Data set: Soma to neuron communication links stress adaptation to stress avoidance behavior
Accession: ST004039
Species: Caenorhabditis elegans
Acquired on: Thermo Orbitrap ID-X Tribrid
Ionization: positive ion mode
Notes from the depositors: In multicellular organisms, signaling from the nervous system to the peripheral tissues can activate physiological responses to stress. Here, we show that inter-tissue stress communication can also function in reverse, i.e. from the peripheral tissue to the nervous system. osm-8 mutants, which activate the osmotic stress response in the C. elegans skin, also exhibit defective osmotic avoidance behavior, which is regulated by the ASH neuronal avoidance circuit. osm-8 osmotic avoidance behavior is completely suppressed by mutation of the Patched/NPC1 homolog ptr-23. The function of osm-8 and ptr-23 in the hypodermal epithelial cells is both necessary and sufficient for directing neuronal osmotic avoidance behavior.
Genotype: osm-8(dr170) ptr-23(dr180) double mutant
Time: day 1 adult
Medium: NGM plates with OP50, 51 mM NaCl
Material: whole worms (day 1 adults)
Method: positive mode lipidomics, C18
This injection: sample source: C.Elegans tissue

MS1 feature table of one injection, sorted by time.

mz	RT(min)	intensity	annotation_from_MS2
756.554	13.83	3.0e6	C42H79NO8P+
744.554	13.93	2.0e7
718.538	13.93	8.7e6	PE 34:1, C39H76NO8P [M+H]+
748.585	13.93	6.3e6	C41H82NO8P [M+H]+
774.601	13.98	3.6e7
832.654	13.98	1.9e6
844.654	14.08	2.9e6
786.600	14.10	7.3e7	C44H85NO8P+
808.582	14.10	3.4e6	C44H84NNaO8P+
1449.047	14.15	4.6e6
726.543	14.18	2.4e6	C41H77NO7P+
736.543	14.21	7.0e6
685.435	14.21	5.0e6
1325.899	14.21	2.1e6
680.480	14.23	3.5e8
663.454	14.23	3.3e8
1342.927	14.23	1.2e8
750.558	14.23	7.3e7
706.496	14.23	5.0e7
764.574	14.23	4.6e7
708.512	14.23	4.1e7
1370.958	14.23	3.5e7
1413.005	14.23	2.1e7
768.554	14.23	1.1e7
1427.021	14.23	6.9e6
1368.942	14.23	3.5e6
780.569	14.23	3.4e6
734.527	14.23	3.0e6
1398.989	14.23	2.7e6
720.511	14.23	2.1e6
800.616	14.26	2.3e7	C45H86NO8P [M+H]+
775.632	14.28	4.5e7
721.507	14.28	1.1e7
1383.954	14.28	3.1e6
718.538	14.31	4.7e6	PE 34:1, C39H76NO8P [M+H]+
770.570	14.31	2.1e6	C43H81NO8P+
641.572	14.38	2.1e7	C39H77O6+
686.629	14.38	1.6e7	C41H84NO6+
658.598	14.38	6.0e6
775.604	14.38	5.4e6
699.625	14.38	4.2e6
663.554	14.38	3.2e6
836.616	14.38	2.8e6
728.677	14.38	2.2e6
658.541	14.43	6.2e6	DG 38:6, C41H68O5 [M+NH4]+
838.632	14.43	2.2e6
812.616	14.48	7.2e6	C46H87NO8P+
726.544	14.48	2.0e6	C41H77NO7P+
744.554	14.54	1.3e7
706.538	14.56	2.1e6	PE 33:0, C38H76NO8P [M+H]+
732.554	14.61	1.4e7	PE 35:1, C40H78NO8P [M+H]+
807.659	14.61	8.4e6	C44H92N2O8P+
762.601	14.64	4.1e6	C42H84NO8P [M+H]+
752.559	14.71	4.1e6	C43H79NO7P+
859.673	14.71	2.1e6
800.616	14.74	1.5e8	C45H86NO8P [M+H]+
774.601	14.76	1.3e7
822.598	14.79	4.4e6	C45H86NNaO8P+
858.669	14.79	3.9e6
658.598	14.86	2.6e6
716.559	14.89	2.9e6	C40H78NO7P [M+H]+
672.578	14.94	2.3e7	C39H78NO7+
700.609	14.94	1.7e7
713.604	14.94	5.5e6
677.533	14.94	3.3e6	C39H74NaO7+
742.656	14.94	3.1e6
732.554	14.97	7.3e6	PE 35:1, C40H78NO8P [M+H]+
794.569	14.97	2.8e6	PE 40:5, C45H80NO8P [M+H]+
758.569	14.97	2.4e6
762.601	14.99	2.0e6	PC 34:0, C42H84NO8P [M+H]+
728.559	15.02	5.3e6	C41H78NO7P [M+H]+
770.570	15.07	5.2e6	C43H81NO8P+
826.632	15.09	1.2e7	C47H88NO8P [M+H]+
814.632	15.09	1.1e7
759.637	15.09	1.0e7	SM 38:1;O2, C43H87N2O6P [M+H]+
754.575	15.09	2.2e6	C43H81NO7P+
702.544	15.12	1.9e6	C39H77NO7P+
791.664	15.17	4.1e6
752.559	15.19	9.8e6
742.575	15.22	4.8e6	C42H81NO7P+
772.625	15.24	4.6e6	PC O-36:2, C44H86NO7P [M+H]+
789.648	15.29	8.8e7
758.569	15.29	1.8e7
730.575	15.29	4.6e6
762.601	15.32	2.9e6	C42H84NO8P [M+H]+
788.616	15.35	3.9e7	PC 36:1, C44H86NO8P [M+H]+
732.554	15.35	9.7e6	PE 35:1, C40H78NO8P [M+H]+
846.669	15.35	2.5e6
704.559	15.42	3.8e6	C39H78NO7P [M+H]+
728.559	15.47	2.7e7	C41H79NO7P+
804.656	15.52	4.1e6	C45H90NO10+
754.575	15.52	3.0e6	C43H81NO7P+
690.543	15.55	2.6e6	C38H76NO7P [M+H]+
821.674	15.55	2.6e6	C45H94N2O8P+
672.556	15.73	4.2e6	DG 39:6, C42H70O5 [M+NH4]+
730.575	15.78	4.3e7
1460.142	15.78	2.2e6
746.569	15.83	2.2e7
692.559	15.83	2.0e6	C38H79NO7P+
716.559	15.85	8.6e6	C40H78NO7P [M+H]+
776.616	15.85	6.2e6
803.664	15.85	3.5e6
754.574	15.88	9.6e6	C43H81NO7P+
814.632	15.90	3.1e7	C46H88NO8P [M+H]+
786.637	15.90	5.5e6
872.685	15.93	2.1e6
773.653	15.95	6.3e7	C44H90N2O6P+
636.556	15.98	3.2e6	DG 36:3, C39H70O5 [M+NH4]+
795.635	15.98	2.5e6
714.624	16.00	9.5e6	C42H84NO7+
742.656	16.00	4.3e6
744.591	16.06	2.2e6	C42H83NO7P+
511.509	16.06	1.9e6
669.603	16.11	9.7e6	C41H81O6+
714.661	16.11	7.6e6	C43H88NO6+
686.630	16.11	3.6e6	C41H84NO6+
768.634	16.11	2.4e6	C45H85NO8 [M+H]+
786.645	16.13	2.6e7	C45H88NO9+
803.663	16.13	2.4e7
718.575	16.13	7.0e6	C40H81NO7P+
727.656	16.13	4.4e6
772.621	16.13	3.2e6	PC O-36:2, C44H86NO7P [M+H]+
742.575	16.13	3.0e6	C42H81NO7P+
716.559	16.16	1.0e7	C40H79NO7P+
756.590	16.18	4.3e6	C43H82NO7P [M+H]+
660.556	16.23	1.5e7	DG 38:5, C41H70O5 [M+NH4]+
688.588	16.23	2.8e6
665.512	16.23	2.2e6
731.606	16.26	2.3e6	C41H84N2O6P+
772.585	16.28	4.0e6	C43H83NO8P+
835.690	16.33	9.2e6	C46H96N2O8P+
605.585	16.33	5.8e6
679.431	16.33	2.6e6
744.590	16.36	2.5e7	C42H83NO7P+
828.648	16.36	5.8e6	C47H91NO8P+
802.632	16.39	1.3e7	PC 37:1, C45H88NO8P [M+H]+
774.637	16.39	7.2e6
718.575	16.41	1.7e7
728.640	16.51	1.1e7	C43H86NO7+
741.635	16.51	4.8e6
756.590	16.51	4.0e6	C43H83NO7P+
705.564	16.51	3.4e6
770.687	16.51	3.3e6
700.609	16.54	2.5e7	C41H82NO7+
558.509	16.54	3.8e6	C33H68NO5+
760.585	16.54	2.0e6	C42H83NO8P+
610.577	16.56	1.0e7	C38H76NO4+
592.566	16.56	4.1e6
775.669	16.56	3.8e6	C44H91N2O6P [M+H]+
730.574	16.59	1.1e8	C41H81NO7P+
817.679	16.59	1.5e7
1460.142	16.59	9.8e6
752.556	16.59	2.1e6
525.488	16.61	7.0e6	C33H65O4+
542.514	16.61	5.0e6	C33H68NO4+
583.541	16.61	1.9e6
570.546	16.64	4.5e6
624.556	16.64	3.3e6	DG 35:2, C38H70O5 [M+NH4]+
758.222	16.64	2.7e6
642.603	16.69	1.3e7	C39H80NO5+
787.668	16.69	9.3e6
758.606	16.72	2.8e6	C43H85NO7P+
760.585	16.77	4.5e6	PE 37:1, C42H82NO8P [M+H]+
800.661	16.79	6.6e6	C46H90NO9+
756.590	16.79	4.0e6	C43H82NO7P [M+H]+
732.590	16.82	8.0e7
817.679	16.82	5.0e7
1464.173	16.82	5.3e6
816.648	16.82	3.7e6	C46H90NO8P [M+H]+
790.631	16.84	2.1e6	C44H89NO8P+
786.601	16.92	2.3e6	C44H85NO8P+
832.687	16.94	5.4e6	C47H93NO10 [M+H]+
849.705	16.99	2.7e6	C47H98N2O8P+
718.575	16.99	2.0e6	C40H80NO7P [M+H]+
758.606	17.02	6.9e6	C43H85NO7P+
572.525	17.02	6.3e6	C34H70NO5+
638.572	17.02	4.7e6	DG 36:2, C39H72O5 [M+NH4]+
600.556	17.02	3.9e6
1127.016	17.02	2.1e6
746.609	17.05	1.9e6
1059.648	17.10	4.6e6
801.684	17.10	2.2e6
774.601	17.15	4.9e6	C43H85NO8P+
814.677	17.17	4.9e6	C47H92NO9+
744.590	17.20	1.1e7	C42H82NO7P [M+H]+
594.582	17.20	4.2e6
624.593	17.22	6.0e7	C39H77NO4 [M+H]+
742.655	17.22	3.3e7	C44H88NO7+
606.582	17.22	2.3e7
770.687	17.22	1.4e7
831.695	17.22	5.5e6
783.682	17.22	3.2e6
646.575	17.22	3.0e6
1248.178	17.22	2.5e6	C78H155N2O8+
768.671	17.22	2.3e6
669.651	17.22	2.2e6
1349.215	17.22	2.0e6
812.734	17.25	2.0e6
801.684	17.33	9.2e6
656.619	17.33	4.6e6	C40H82NO5+
